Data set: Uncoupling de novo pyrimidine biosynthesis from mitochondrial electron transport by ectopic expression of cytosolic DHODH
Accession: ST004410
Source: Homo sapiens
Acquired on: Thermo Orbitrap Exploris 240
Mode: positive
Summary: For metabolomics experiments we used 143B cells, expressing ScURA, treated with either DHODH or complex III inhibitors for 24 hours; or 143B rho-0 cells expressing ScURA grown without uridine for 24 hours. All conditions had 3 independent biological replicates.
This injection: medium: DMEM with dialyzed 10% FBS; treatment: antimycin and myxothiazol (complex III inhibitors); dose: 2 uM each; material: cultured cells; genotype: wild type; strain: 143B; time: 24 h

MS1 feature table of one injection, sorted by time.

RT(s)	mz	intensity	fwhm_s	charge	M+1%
467	491.169	1.7e5	11	-	-
467	617.169	1.5e5	6	-	-
467	272.258	1.2e5	9	-	-
468	184.063	1.1e6	6	-	-
468	171.149	7.5e5	423	-	-
468	184.087	5.3e5	9	-	-
468	208.170	3.5e5	396	-	-
468	289.049	2.7e5	14	-	-
468	184.096	2.5e5	6	-	-
468	76.021	2.3e5	22	-	-
468	168.065	1.7e5	7	-	-
469	309.089	7.5e5	14	-	-
469	798.241	5.2e5	9	1	25
469	306.075	3.6e5	9	-	-
469	759.082	3.3e5	8	-	-
469	550.205	1.5e5	5	-	-
469	100.112	1.4e5	10	-	-
469	199.180	1.4e5	12	-	-
469	175.096	1.4e5	16	-	-
469	89.060	1.3e5	11	-	-
469	71.073	9.1e4	9	-	-
470	87.044	7.9e5	8	-	-
470	148.073	5.8e5	8	-	-
470	308.101	4.6e5	27	-	-
470	367.123	3.9e5	11	-	-
470	144.982	3.0e5	8	-	-
470	77.023	2.9e5	8	-	-
470	364.011	2.3e5	10	-	-
470	799.838	2.3e5	10	-	-
470	130.047	2.0e5	7	-	-
470	820.223	2.0e5	13	-	-
470	166.107	1.9e5	11	-	-
470	233.077	1.5e5	11	-	-
470	252.144	1.5e5	5	-	-
470	366.006	1.2e5	10	-	-
470	245.059	1.2e5	6	-	-
471	245.113	6.4e5	12	-	-
471	148.056	5.0e5	8	-	-
471	616.178	4.3e5	18	-	-
471	172.116	2.2e5	9	-	-
